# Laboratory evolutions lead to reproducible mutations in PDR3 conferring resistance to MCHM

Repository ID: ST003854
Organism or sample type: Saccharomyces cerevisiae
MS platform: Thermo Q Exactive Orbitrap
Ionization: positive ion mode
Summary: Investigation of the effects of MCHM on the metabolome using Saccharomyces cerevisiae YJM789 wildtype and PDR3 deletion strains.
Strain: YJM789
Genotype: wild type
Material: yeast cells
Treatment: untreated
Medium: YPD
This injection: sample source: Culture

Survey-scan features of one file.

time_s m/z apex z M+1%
50 384.296 1.2e5 - -
50 268.212 1.1e5 - -
50 148.043 2.4e6 1 6
50 72.082 1.4e6 - -
50 181.145 1.1e6 - -
50 173.202 1.0e6 - -
50 148.994 4.6e5 - -
50 57.071 1.9e5 - -
50 708.511 1.8e5 - -
50 233.129 1.7e5 - -
50 101.116 1.6e5 - -
50 192.102 1.6e5 - -
50 176.128 1.4e5 - -
50 75.094 1.2e5 - -
50 351.178 1.0e5 - -
50 174.149 9.5e4 - -
51 124.076 1.5e6 1 10
51 204.115 4.0e5 - -
51 87.045 3.7e5 - -
51 168.099 3.4e5 - -
51 221.059 3.3e5 - -
51 149.056 2.4e5 - -
51 236.128 1.7e5 - -
51 249.108 1.3e5 - -
51 369.188 1.2e5 - -
52 141.102 6.1e5 - -
52 109.076 4.9e5 - -
52 102.103 4.8e5 - -
52 147.115 3.4e5 - -
52 311.147 1.3e5 - -
52 556.441 8.5e4 - -
53 155.129 8.5e5 - -
53 229.155 7.5e5 - -
53 265.097 4.0e5 - -
53 207.113 3.6e5 - -
53 195.161 2.5e5 - -
53 425.215 2.3e5 - -
53 215.139 1.7e5 - -
53 369.225 1.4e5 - -
53 144.976 1.3e5 - -
53 329.230 1.3e5 - -
53 311.220 1.3e5 - -
53 404.264 1.2e5 - -
53 433.241 1.0e5 - -
53 357.261 9.8e4 - -
53 313.162 9.1e4 - -
53 581.256 9.1e4 - -
53 151.097 8.9e4 - -
54 166.087 2.0e6 1 8
54 124.087 1.0e6 - -
54 202.144 5.1e5 - -
54 107.967 4.7e5 - -
54 383.193 2.1e5 - -
54 114.103 1.8e5 - -
54 392.264 1.6e5 - -
54 146.126 1.5e5 - -
54 405.175 1.5e5 - -
54 199.145 1.4e5 - -
54 231.084 1.2e5 - -
54 189.102 1.2e5 - -
54 548.379 1.2e5 - -
54 448.290 1.2e5 - -
54 198.186 1.1e5 - -
54 395.168 1.1e5 - -
54 376.233 9.6e4 - -
54 275.110 8.7e4 - -
54 241.155 6.9e5 - -
54 460.270 5.8e5 1 29
54 312.230 4.7e5 1 28
54 227.139 1.3e5 - -
54 145.076 1.1e5 - -
54 301.163 9.2e4 - -
55 106.069 1.2e6 - -
55 144.081 7.3e5 - -
55 357.177 6.1e5 1 18
55 160.108 4.3e5 - -
55 346.223 3.5e5 - -
55 379.159 3.3e5 - -
55 164.093 3.0e5 - -
55 89.043 2.7e5 - -
55 213.102 2.3e5 - -
55 397.220 1.2e5 - -
55 323.147 9.9e4 - -
55 303.142 8.8e4 - -
55 141.091 8.5e4 - -
56 85.077 8.7e5 - -
56 161.108 7.6e5 - -
56 102.092 7.3e5 - -
56 100.087 4.9e5 - -
56 137.071 3.7e5 - -
56 156.113 3.4e5 - -
56 117.103 2.1e5 - -
56 231.113 2.0e5 - -
56 171.113 1.7e5 - -
56 168.102 1.5e5 - -
56 191.082 1.5e5 - -
56 228.098 1.4e5 - -
56 126.103 1.1e5 - -
56 302.305 9.3e4 - -
56 224.128 8.8e4 - -
56 408.259 8.7e4 - -
57 174.124 5.3e5 - -
57 246.207 2.5e5 - -
57 284.124 1.8e5 - -
57 221.015 1.5e5 - -
57 390.248 1.2e5 - -
57 381.188 1.1e5 - -
57 318.279 8.6e4 - -
58 172.072 2.0e6 - -
58 194.068 1.2e6 - -
58 191.049 8.4e5 - -
58 184.097 8.1e5 - -
58 177.051 4.6e5 - -
58 252.012 4.0e5 - -
58 261.091 2.7e5 - -
58 258.109 2.5e5 - -
58 134.045 2.1e5 - -
58 154.038 1.8e5 - -
58 82.946 1.5e5 - -
58 520.348 1.5e5 - -
58 340.223 1.1e5 - -
58 164.057 1.3e6 - -
58 158.154 6.0e5 - -
58 80.949 4.3e5 - -
58 141.999 3.1e5 - -
58 152.071 2.9e5 - -
58 186.039 2.4e5 - -
58 127.087 2.0e5 - -
58 258.170 1.8e5 - -
58 167.082 1.5e5 - -
58 161.071 1.3e5 - -
58 358.161 1.3e5 - -
58 225.124 1.2e5 - -
58 244.191 8.7e4 - -
59 81.034 1.0e6 - -
59 98.061 5.2e5 - -
59 205.097 3.2e5 - -
59 194.104 2.1e5 - -
59 247.093 1.5e5 - -
59 328.321 1.4e5 - -
59 546.400 1.1e5 - -
59 318.191 1.0e5 - -
60 259.093 1.7e6 1 10
60 217.082 8.2e5 - -
60 124.076 7.0e5 - -
60 282.120 6.4e5 - -
60 169.097 6.2e5 - -
60 210.113 6.1e5 - -
60 90.092 5.4e5 - -
60 201.233 4.9e5 - -
60 205.064 4.0e5 - -
60 277.104 3.5e5 - -
60 303.057 2.4e5 - -
60 261.046 2.0e5 - -
60 151.087 1.7e5 - -
60 84.045 1.2e5 - -
60 187.072 1.0e5 - -
61 96.045 7.4e5 - -
61 134.118 5.3e5 - -
61 71.061 4.5e5 - -
61 216.098 4.4e5 - -
61 186.088 3.8e5 - -
61 169.061 2.7e5 - -
61 493.229 1.6e5 - -
61 158.118 1.5e5 - -
61 272.161 1.4e5 - -
61 69.046 1.2e5 - -
61 239.225 1.0e5 - -
61 116.071 8.7e4 - -
62 91.006 5.8e5 - -
62 188.128 5.6e5 - -
62 440.214 4.8e5 - -
62 121.975 2.8e5 - -
62 462.196 2.3e5 - -
62 175.072 1.4e5 - -
62 196.097 1.5e6 1 11
62 175.087 7.7e5 - -
62 154.086 5.5e5 - -
62 245.161 5.4e5 - -
62 269.186 3.2e5 - -
63 243.113 2.1e6 1 15
63 313.176 6.9e5 - -
63 229.166 3.4e5 - -
63 138.043 3.2e5 - -
63 263.197 2.8e5 - -
63 215.984 2.8e5 - -
63 191.176 2.6e5 - -
63 112.520 2.0e5 - -
63 168.102 1.9e5 - -
63 217.980 1.8e5 - -
63 343.162 1.5e5 - -
63 112.896 1.5e5 - -
63 477.195 1.4e5 - -
64 219.207 8.6e5 - -
64 245.077 8.3e5 - -
64 132.035 8.2e5 - -
64 307.044 4.8e5 - -
64 236.163 4.4e5 - -
64 133.033 3.9e5 - -
64 216.981 3.4e5 - -
64 273.121 3.4e5 - -
64 199.087 3.0e5 - -
64 174.113 2.7e5 - -
64 270.085 2.6e5 - -
64 198.027 2.4e5 - -
64 245.100 2.3e5 - -
64 221.186 2.0e5 - -
64 408.149 1.8e5 - -
64 174.957 1.6e5 - -
64 183.010 1.4e5 - -
64 231.121 1.3e5 - -
64 130.065 1.2e5 - -
65 455.214 5.6e5 - -
65 321.202 4.0e5 - -
65 133.530 3.8e5 - -
65 211.144 3.3e5 - -
65 181.095 3.2e5 - -
65 252.007 2.1e5 - -
65 370.301 1.7e5 - -
65 302.196 1.7e5 - -
65 570.458 1.4e5 - -
65 432.281 1.4e5 - -
65 140.986 1.2e5 - -
65 185.988 1.2e5 - -
65 517.371 1.1e5 - -
66 355.161 1.1e6 - -
66 118.068 9.5e5 - -
66 186.981 7.2e5 - -
66 223.989 4.6e5 - -
66 209.059 4.5e5 - -
66 228.008 3.0e5 - -
66 156.113 2.8e5 - -
66 328.151 2.6e5 - -
66 198.160 2.6e5 - -
66 83.072 1.9e5 - -
66 176.140 1.7e5 - -
66 414.327 1.5e5 - -
66 275.110 1.3e5 - -
66 520.348 1.3e5 - -
66 74.072 7.8e5 - -
66 191.151 6.7e5 - -
66 90.507 5.8e5 - -
66 176.067 4.9e5 - -
66 550.251 3.0e5 - -
66 407.239 2.8e5 - -
66 319.114 2.5e5 - -
66 263.087 2.5e5 - -
66 454.230 2.3e5 - -
66 192.033 1.6e5 - -
66 61.049 1.6e5 - -
66 120.102 1.5e5 - -
66 79.030 1.5e5 - -
66 89.071 1.3e5 - -
66 232.155 1.2e5 - -
66 165.139 1.1e5 - -
66 177.135 1.1e5 - -
67 184.986 1.7e6 - -
67 377.145 1.5e6 1 23
67 254.077 1.0e6 - -
67 215.126 4.7e5 - -
67 227.010 4.4e5 - -
67 237.087 4.0e5 - -
67 406.172 3.4e5 - -
67 181.015 3.4e5 - -
67 279.192 2.4e5 - -
67 328.321 2.3e5 - -
67 152.047 1.9e5 - -
67 218.108 1.8e5 - -
67 211.109 1.7e5 - -
67 394.316 1.6e5 - -
67 468.420 1.5e5 - -
67 550.628 1.4e5 - -
67 244.191 1.1e5 - -
68 139.988 5.5e5 - -
68 230.114 3.1e5 - -
68 399.127 2.5e5 - -
68 91.505 2.5e5 - -
68 141.984 1.7e5 - -
68 270.316 1.7e5 - -
68 157.097 1.6e5 - -
68 274.171 1.5e5 - -
68 326.378 1.4e5 - -
69 118.066 2.3e6 1 9
69 179.118 1.6e6 - -
69 93.071 1.5e6 - -
69 103.055 1.0e6 - -
69 298.115 9.9e5 - -
69 182.082 8.8e5 - -
69 144.081 8.1e5 - -
69 91.055 8.1e5 - -
69 226.012 7.9e5 - -
69 91.006 7.7e5 - -
69 132.033 4.7e5 - -
69 552.297 4.6e5 1 38
69 100.012 4.5e5 - -
69 111.522 4.3e5 - -
69 110.522 4.2e5 - -
69 77.039 4.2e5 - -
69 152.057 3.8e5 - -
69 230.077 3.2e5 - -
69 259.116 1.3e5 - -
70 245.136 5.3e5 - -
70 323.091 2.4e5 - -
70 711.392 1.7e5 - -
70 271.152 1.7e5 - -
70 456.368 1.6e5 - -
70 150.092 1.5e5 - -
70 165.983 1.5e5 - -
70 313.235 1.5e5 - -
70 388.394 1.4e5 - -
70 172.976 1.4e5 - -
70 63.045 1.4e5 - -
70 191.978 1.3e5 - -
70 134.081 1.2e5 - -
70 90.056 1.0e5 - -
70 393.223 6.3e5 - -
70 183.092 5.1e5 - -
70 176.128 3.8e5 - -
70 389.251 2.5e5 - -
70 469.204 2.3e5 - -
70 355.282 1.9e5 - -
70 244.206 1.2e5 - -
70 333.152 1.2e5 - -
70 185.165 1.1e5 - -
71 258.109 2.2e6 - -
71 70.066 2.2e6 - -
71 264.108 1.3e6 - -
71 314.085 9.0e5 - -
71 285.083 8.1e5 - -
71 131.095 5.0e5 - -
71 173.079 4.7e5 - -
71 138.078 4.0e5 - -
71 336.067 3.4e5 - -
71 256.082 2.8e5 - -
71 238.071 2.6e5 - -
71 280.090 2.5e5 - -
71 199.181 1.9e5 - -
71 338.342 1.4e5 - -
71 218.978 1.3e5 - -
72 245.077 9.6e5 - -
72 244.093 8.5e5 - -
72 277.086 3.5e5 - -
72 158.191 1.5e5 - -
72 84.045 1.4e5 - -
72 272.258 1.2e5 - -
73 547.400 7.0e5 - -
73 391.208 5.2e5 - -
73 368.292 3.4e5 - -
73 289.154 2.1e5 - -
73 344.316 2.0e5 - -
73 518.369 1.2e5 - -
74 201.984 2.4e5 - -
74 117.139 2.1e5 - -
74 222.098 2.0e5 - -
74 175.955 1.3e5 - -
74 284.295 1.3e5 - -
74 89.072 1.1e5 - -
74 384.115 1.5e6 - -
74 125.071 4.7e5 - -
74 391.284 3.0e5 - -
74 300.290 1.8e5 - -
74 329.157 1.1e5 - -
74 228.269 1.0e5 - -
75 130.050 1.8e6 1 6
75 279.171 8.3e5 1 18
75 90.977 5.0e5 - -
75 150.078 4.9e5 - -
75 548.403 2.8e5 - -
75 106.951 2.6e5 - -
75 108.081 2.3e5 - -
75 126.067 2.2e5 - -
75 305.136 2.1e5 - -
75 80.994 2.0e5 - -
75 132.003 1.9e5 - -
75 212.103 1.8e5 - -
75 261.110 1.6e5 - -
75 131.163 1.5e5 - -
75 375.345 1.3e5 - -
75 103.125 1.0e5 - -
76 185.984 1.6e6 - -
76 175.087 1.3e6 - -
76 126.055 1.2e6 - -
76 167.155 7.2e5 - -
76 252.109 5.4e5 - -
76 216.098 4.8e5 - -
76 149.071 4.2e5 - -
76 331.191 3.2e5 - -
76 401.266 2.5e5 - -
76 102.125 2.2e5 - -
76 275.258 2.1e5 - -
76 365.157 2.1e5 - -
76 302.306 1.9e5 - -
76 105.111 1.8e5 - -
76 385.272 1.8e5 - -
76 173.071 1.5e5 - -
76 256.264 1.5e5 - -
76 550.628 1.1e5 - -
76 311.220 1.1e5 - -
76 358.244 1.1e5 - -
76 113.035 1.0e5 - -
